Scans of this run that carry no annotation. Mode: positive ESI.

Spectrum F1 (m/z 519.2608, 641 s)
mz=519.2618, h=999; mz=517.3690, h=126; mz=298.3470, h=84; mz=270.3200, h=55; mz=517.2252, h=43; mz=271.3151, h=37; mz=150.1088, h=31; mz=299.3424, h=31; mz=124.0878, h=29; mz=184.8919, h=29

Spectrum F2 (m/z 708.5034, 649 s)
mz=495.2617, h=999; mz=551.3292, h=980; mz=607.3881, h=723; mz=664.4608, h=516; mz=663.4548, h=484; mz=608.3936, h=369; mz=552.3283, h=366; mz=496.2689, h=157; mz=439.2053, h=103; mz=553.3256, h=100

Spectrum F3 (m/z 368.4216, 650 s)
mz=368.4216, h=999; mz=324.3249, h=245; mz=325.3264, h=76; mz=85.0990, h=27; mz=69.0717, h=13; mz=323.9484, h=13; mz=60.0812, h=12; mz=123.0784, h=11; mz=81.0695, h=11; mz=153.0540, h=11

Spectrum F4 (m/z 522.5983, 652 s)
mz=522.5976, h=999; mz=519.2621, h=344; mz=520.2667, h=145; mz=270.3190, h=34; mz=298.3473, h=32; mz=271.3228, h=18; mz=271.1209, h=15; mz=519.3697, h=13; mz=101.1027, h=11; mz=516.6102, h=11

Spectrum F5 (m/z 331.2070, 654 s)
mz=331.2066, h=999; mz=91.0555, h=242; mz=329.2308, h=199; mz=119.0852, h=167; mz=240.2664, h=112; mz=148.0070, h=90; mz=196.1349, h=80; mz=329.1565, h=79; mz=173.1156, h=73; mz=268.1698, h=72

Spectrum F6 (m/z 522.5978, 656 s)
mz=522.5978, h=999; mz=519.2620, h=424; mz=520.2615, h=128; mz=519.3264, h=22; mz=520.3256, h=15; mz=159.9578, h=14; mz=271.3224, h=14; mz=298.3493, h=14; mz=270.3156, h=13; mz=353.2342, h=12

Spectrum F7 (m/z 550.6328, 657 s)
mz=550.6320, h=999; mz=548.6161, h=51; mz=313.1820, h=39; mz=298.3505, h=37; mz=548.3376, h=19; mz=547.3527, h=13; mz=355.0731, h=10; mz=547.4896, h=10; mz=72.0919, h=9; mz=344.2124, h=9

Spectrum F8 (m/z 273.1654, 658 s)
mz=273.1648, h=999; mz=160.1203, h=125; mz=148.0906, h=122; mz=91.0578, h=94; mz=234.2163, h=94; mz=87.9763, h=78; mz=218.1073, h=78; mz=172.0855, h=77; mz=103.0106, h=75; mz=147.0949, h=74

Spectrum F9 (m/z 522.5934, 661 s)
mz=522.5929, h=999; mz=519.2574, h=544; mz=520.2630, h=160; mz=519.3260, h=21; mz=184.9805, h=19; mz=372.1561, h=19; mz=520.5585, h=18; mz=121.1023, h=17; mz=139.9582, h=16; mz=298.3477, h=16

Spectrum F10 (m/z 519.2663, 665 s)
mz=519.2656, h=999; mz=517.3719, h=67; mz=135.0051, h=45; mz=270.3188, h=39; mz=515.4078, h=25; mz=179.0766, h=20; mz=59.0614, h=19; mz=391.2843, h=19; mz=263.1445, h=18; mz=277.1474, h=18

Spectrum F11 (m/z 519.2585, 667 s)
mz=519.2571, h=999; mz=517.3647, h=80; mz=296.3303, h=39; mz=135.0025, h=37; mz=515.3934, h=29; mz=517.2272, h=27; mz=270.3200, h=27; mz=298.3498, h=25; mz=139.0737, h=22; mz=311.0056, h=21

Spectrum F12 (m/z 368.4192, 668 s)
mz=368.4184, h=999; mz=324.3210, h=385; mz=325.3243, h=140; mz=85.0998, h=43; mz=134.9982, h=26; mz=86.0949, h=19; mz=101.0572, h=15; mz=60.0844, h=14; mz=365.1387, h=13; mz=158.0855, h=13

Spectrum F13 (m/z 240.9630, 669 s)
mz=104.9904, h=999; mz=171.0954, h=639; mz=157.0811, h=585; mz=176.0612, h=557; mz=175.0308, h=521; mz=135.0066, h=421; mz=197.1100, h=385; mz=162.0870, h=303; mz=158.9639, h=278; mz=184.1308, h=278

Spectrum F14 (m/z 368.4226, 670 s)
mz=368.4220, h=999; mz=324.3238, h=368; mz=325.3275, h=91; mz=135.0039, h=20; mz=86.0956, h=20; mz=273.1658, h=16; mz=91.0610, h=14; mz=127.1642, h=14; mz=326.3339, h=13; mz=97.0641, h=12

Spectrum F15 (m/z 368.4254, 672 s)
mz=368.4249, h=999; mz=324.3264, h=335; mz=325.3294, h=93; mz=135.0022, h=22; mz=267.2640, h=19; mz=326.3399, h=15; mz=134.0172, h=14; mz=283.2658, h=14; mz=70.0661, h=14; mz=91.0586, h=10

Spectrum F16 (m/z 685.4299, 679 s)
mz=685.4305, h=999; mz=552.3250, h=57; mz=608.3867, h=39; mz=323.1572, h=39; mz=683.5157, h=39; mz=535.2285, h=36; mz=664.4519, h=34; mz=123.0437, h=32; mz=342.0084, h=31; mz=496.2637, h=28

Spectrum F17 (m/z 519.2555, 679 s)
mz=519.2579, h=999; mz=135.0019, h=111; mz=517.3629, h=49; mz=517.2208, h=43; mz=298.3477, h=37; mz=371.1643, h=33; mz=104.9913, h=33; mz=516.3937, h=31; mz=270.3075, h=24; mz=133.0935, h=22

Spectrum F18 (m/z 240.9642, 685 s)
mz=104.9915, h=999; mz=157.0838, h=884; mz=90.9773, h=611; mz=171.0983, h=260; mz=175.0359, h=233; mz=173.0139, h=204; mz=107.9651, h=157; mz=239.0826, h=151; mz=135.0093, h=141; mz=161.0206, h=141

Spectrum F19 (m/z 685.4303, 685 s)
mz=685.4318, h=999; mz=608.3879, h=43; mz=552.3307, h=37; mz=519.2589, h=35; mz=150.9767, h=30; mz=683.4913, h=28; mz=218.1090, h=27; mz=498.2786, h=25; mz=650.8827, h=24; mz=683.3728, h=24

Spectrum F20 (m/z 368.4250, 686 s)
mz=368.4245, h=999; mz=324.3261, h=301; mz=325.3295, h=63; mz=135.0024, h=40; mz=60.0828, h=28; mz=71.0866, h=21; mz=58.0688, h=20; mz=85.1024, h=19; mz=109.1027, h=18; mz=283.2661, h=17

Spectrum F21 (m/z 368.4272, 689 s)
mz=368.4257, h=999; mz=324.3274, h=351; mz=325.3294, h=125; mz=135.0049, h=32; mz=157.0889, h=16; mz=111.1175, h=13; mz=233.0769, h=13; mz=150.9770, h=11; mz=86.0949, h=11; mz=83.0900, h=10

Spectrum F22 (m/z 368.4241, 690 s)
mz=368.4247, h=999; mz=324.3265, h=413; mz=325.3289, h=100; mz=135.0017, h=52; mz=326.3355, h=17; mz=69.0732, h=14; mz=71.0871, h=14; mz=283.2598, h=14; mz=60.0827, h=13; mz=164.1039, h=11

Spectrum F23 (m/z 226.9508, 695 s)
mz=90.9773, h=999; mz=157.0837, h=513; mz=146.9429, h=143; mz=73.0665, h=133; mz=149.0698, h=126; mz=126.9766, h=124; mz=161.0247, h=124; mz=148.0859, h=116; mz=150.1029, h=109; mz=153.0900, h=101

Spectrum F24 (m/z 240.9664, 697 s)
mz=104.9925, h=999; mz=90.9766, h=628; mz=157.0819, h=592; mz=175.0343, h=398; mz=171.0973, h=235; mz=175.0183, h=161; mz=158.9635, h=159; mz=172.9816, h=151; mz=106.9497, h=135; mz=184.8871, h=130

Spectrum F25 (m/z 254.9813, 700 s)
mz=104.9921, h=999; mz=174.0139, h=398; mz=171.0968, h=207; mz=175.0336, h=197; mz=185.1145, h=173; mz=186.9918, h=126; mz=81.0710, h=116; mz=107.9639, h=116; mz=83.0891, h=108; mz=186.1205, h=108

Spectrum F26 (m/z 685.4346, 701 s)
mz=685.4369, h=999; mz=681.5565, h=37; mz=495.2741, h=33; mz=552.3239, h=32; mz=664.4581, h=32; mz=683.4400, h=28; mz=553.3381, h=25; mz=179.1843, h=23; mz=608.3995, h=22; mz=682.5665, h=22

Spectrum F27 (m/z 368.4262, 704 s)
mz=368.4264, h=999; mz=324.3273, h=273; mz=325.3321, h=150; mz=135.0027, h=27; mz=60.0842, h=27; mz=85.1013, h=20; mz=366.3248, h=11; mz=130.1635, h=10; mz=253.1000, h=10; mz=137.1339, h=10

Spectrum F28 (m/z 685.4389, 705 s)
mz=685.4382, h=999; mz=495.2666, h=36; mz=496.2716, h=33; mz=227.1290, h=30; mz=135.0007, h=29; mz=281.2477, h=29; mz=519.2584, h=28; mz=609.3937, h=26; mz=439.2114, h=25; mz=237.9761, h=25

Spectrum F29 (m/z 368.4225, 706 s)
mz=368.4225, h=999; mz=324.3237, h=320; mz=325.3297, h=75; mz=135.0015, h=56; mz=60.0840, h=22; mz=85.1010, h=16; mz=162.9966, h=14; mz=283.2596, h=14; mz=157.0839, h=14; mz=123.1153, h=12

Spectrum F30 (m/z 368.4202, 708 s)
mz=368.4198, h=999; mz=324.3205, h=333; mz=325.3264, h=106; mz=135.0027, h=37; mz=326.3258, h=18; mz=60.0826, h=15; mz=71.0848, h=15; mz=104.9911, h=12; mz=157.0818, h=11; mz=161.0278, h=10

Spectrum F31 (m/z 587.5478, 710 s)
mz=587.5485, h=999; mz=519.2635, h=139; mz=525.8995, h=43; mz=520.2667, h=25; mz=134.9989, h=21; mz=526.9006, h=19; mz=133.0854, h=12; mz=585.4829, h=12; mz=521.2644, h=12; mz=156.9694, h=12

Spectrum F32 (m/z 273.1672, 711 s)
mz=273.1670, h=999; mz=135.0014, h=164; mz=117.0757, h=132; mz=148.0877, h=121; mz=271.1536, h=118; mz=88.0754, h=115; mz=106.0890, h=109; mz=165.0781, h=105; mz=91.0557, h=91; mz=186.0930, h=88

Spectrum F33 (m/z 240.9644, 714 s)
mz=104.9919, h=999; mz=157.0823, h=835; mz=90.9771, h=777; mz=171.0986, h=389; mz=158.9619, h=278; mz=107.9666, h=215; mz=162.0163, h=186; mz=172.9805, h=183; mz=160.0942, h=169; mz=184.1300, h=157

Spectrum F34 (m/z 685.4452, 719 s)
mz=685.4460, h=999; mz=683.4310, h=51; mz=682.4314, h=51; mz=325.0851, h=50; mz=381.1366, h=42; mz=681.4299, h=41; mz=327.0836, h=38; mz=496.2758, h=37; mz=552.3458, h=37; mz=608.4019, h=36

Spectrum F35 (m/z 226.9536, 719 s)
mz=90.9784, h=999; mz=157.0843, h=925; mz=149.0744, h=270; mz=161.0223, h=254; mz=158.9704, h=181; mz=187.1040, h=175; mz=212.2370, h=171; mz=187.1254, h=159; mz=184.0306, h=155; mz=225.1115, h=153

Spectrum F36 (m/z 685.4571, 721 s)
mz=685.4568, h=999; mz=681.4423, h=102; mz=683.4400, h=101; mz=682.4461, h=80; mz=496.2864, h=51; mz=552.3552, h=47; mz=381.1502, h=45; mz=325.0822, h=37; mz=147.1229, h=34; mz=383.1511, h=32

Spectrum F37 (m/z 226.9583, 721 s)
mz=90.9803, h=999; mz=157.0884, h=636; mz=161.0248, h=156; mz=148.0885, h=131; mz=189.1194, h=123; mz=171.1010, h=100; mz=156.0700, h=95; mz=96.0522, h=78; mz=205.1354, h=77; mz=149.0765, h=74

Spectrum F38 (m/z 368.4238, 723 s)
mz=368.4243, h=999; mz=324.3247, h=344; mz=325.3283, h=102; mz=135.0031, h=47; mz=85.1043, h=19; mz=326.3285, h=15; mz=185.1186, h=14; mz=283.2631, h=14; mz=150.9761, h=13; mz=157.0797, h=12

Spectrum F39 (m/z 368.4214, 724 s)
mz=368.4218, h=999; mz=324.3243, h=302; mz=325.3279, h=126; mz=135.0020, h=52; mz=86.0975, h=15; mz=283.2331, h=11; mz=85.1028, h=11; mz=136.0053, h=9; mz=243.1030, h=9; mz=58.0701, h=9

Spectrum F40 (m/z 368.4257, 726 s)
mz=368.4245, h=999; mz=324.3261, h=365; mz=325.3303, h=116; mz=135.0029, h=47; mz=86.1001, h=15; mz=57.0721, h=13; mz=157.0836, h=12; mz=104.9932, h=11; mz=365.1499, h=11; mz=255.1384, h=11

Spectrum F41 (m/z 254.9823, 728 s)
mz=104.9915, h=999; mz=174.0137, h=583; mz=185.1130, h=509; mz=90.9771, h=393; mz=186.9954, h=390; mz=151.0735, h=336; mz=106.9494, h=333; mz=120.9662, h=280; mz=176.1250, h=263; mz=173.9906, h=243

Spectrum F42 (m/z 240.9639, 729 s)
mz=104.9912, h=999; mz=157.0815, h=435; mz=90.9773, h=434; mz=174.0112, h=198; mz=171.0945, h=167; mz=175.0309, h=150; mz=161.0232, h=113; mz=158.9610, h=93; mz=158.0830, h=92; mz=177.0133, h=88

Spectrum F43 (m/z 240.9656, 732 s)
mz=104.9916, h=999; mz=90.9769, h=498; mz=157.0841, h=461; mz=172.9795, h=294; mz=171.0969, h=211; mz=175.0319, h=196; mz=173.0179, h=151; mz=174.0137, h=134; mz=142.1219, h=125; mz=106.9515, h=121

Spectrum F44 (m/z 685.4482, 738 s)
mz=685.4492, h=999; mz=496.2800, h=58; mz=440.2194, h=49; mz=135.0049, h=42; mz=497.2870, h=41; mz=617.5186, h=39; mz=618.5220, h=35; mz=608.4059, h=31; mz=552.3438, h=27; mz=297.2854, h=27

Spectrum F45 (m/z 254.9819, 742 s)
mz=104.9926, h=999; mz=186.9986, h=193; mz=106.9510, h=177; mz=171.0987, h=167; mz=172.9793, h=131; mz=185.1154, h=117; mz=105.9956, h=113; mz=151.0978, h=110; mz=213.1129, h=81; mz=158.0834, h=73

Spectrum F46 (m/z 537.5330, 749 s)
mz=282.2774, h=999; mz=299.3042, h=243; mz=281.2928, h=199; mz=283.2806, h=193; mz=497.2794, h=65; mz=537.5370, h=50; mz=300.3081, h=39; mz=284.2845, h=31; mz=310.3078, h=28; mz=254.2476, h=23

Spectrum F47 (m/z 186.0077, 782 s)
mz=84.9596, h=999; mz=98.9747, h=743; mz=101.9513, h=333; mz=97.9916, h=205; mz=90.9053, h=199; mz=82.9971, h=150; mz=102.9700, h=133; mz=99.9800, h=118; mz=88.9541, h=107; mz=91.0532, h=93

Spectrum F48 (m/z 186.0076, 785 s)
mz=84.9598, h=999; mz=98.9750, h=664; mz=97.9915, h=328; mz=90.9033, h=236; mz=101.9509, h=210; mz=132.9973, h=117; mz=72.9385, h=112; mz=102.9961, h=112; mz=102.9692, h=96; mz=100.9346, h=91

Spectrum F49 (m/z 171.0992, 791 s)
mz=90.9038, h=999; mz=72.9377, h=162; mz=92.9017, h=129; mz=131.9310, h=110; mz=98.9857, h=99; mz=118.9155, h=85; mz=113.9646, h=82; mz=119.0163, h=76; mz=142.9530, h=65; mz=84.9614, h=62

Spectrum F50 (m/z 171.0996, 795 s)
mz=90.9031, h=999; mz=92.9006, h=565; mz=88.9096, h=139; mz=91.9055, h=128; mz=72.9376, h=119; mz=131.0593, h=78; mz=149.9835, h=73; mz=80.9933, h=71; mz=132.9568, h=70; mz=118.9095, h=62

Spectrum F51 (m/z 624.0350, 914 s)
mz=622.0298, h=999; mz=540.0101, h=119; mz=477.9912, h=38; mz=624.0300, h=35; mz=393.9703, h=35; mz=558.0195, h=30; mz=413.9765, h=27; mz=475.9976, h=26; mz=455.9899, h=25

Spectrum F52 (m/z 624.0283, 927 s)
mz=622.0299, h=999; mz=540.0059, h=106; mz=558.0187, h=58; mz=477.9884, h=47; mz=475.9947, h=37; mz=455.9885, h=36; mz=624.0345, h=35; mz=413.9741, h=26; mz=415.9715, h=23

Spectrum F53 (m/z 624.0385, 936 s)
mz=622.0273, h=999; mz=540.0051, h=168; mz=558.0219, h=41; mz=477.9859, h=35; mz=624.0355, h=34; mz=413.9814, h=34; mz=475.9922, h=34; mz=331.9529, h=31; mz=541.0093, h=30; mz=393.9681, h=24

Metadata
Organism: Pseudomonas aeruginosa
Instrument: maXis
Study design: Example dataset for a feature-based molecular networking protocol for metabolite annotation, using LC-MS/MS data from Pseudomonas aeruginosa PA14.
Strain: PA14
Method: Bruker maXis LC-MS/MS
Study: MIMB Feature Based Molecular Networking for Metabolite Annotation Sample Data
Keywords: Pseudomonas aeruginosa
MassIVE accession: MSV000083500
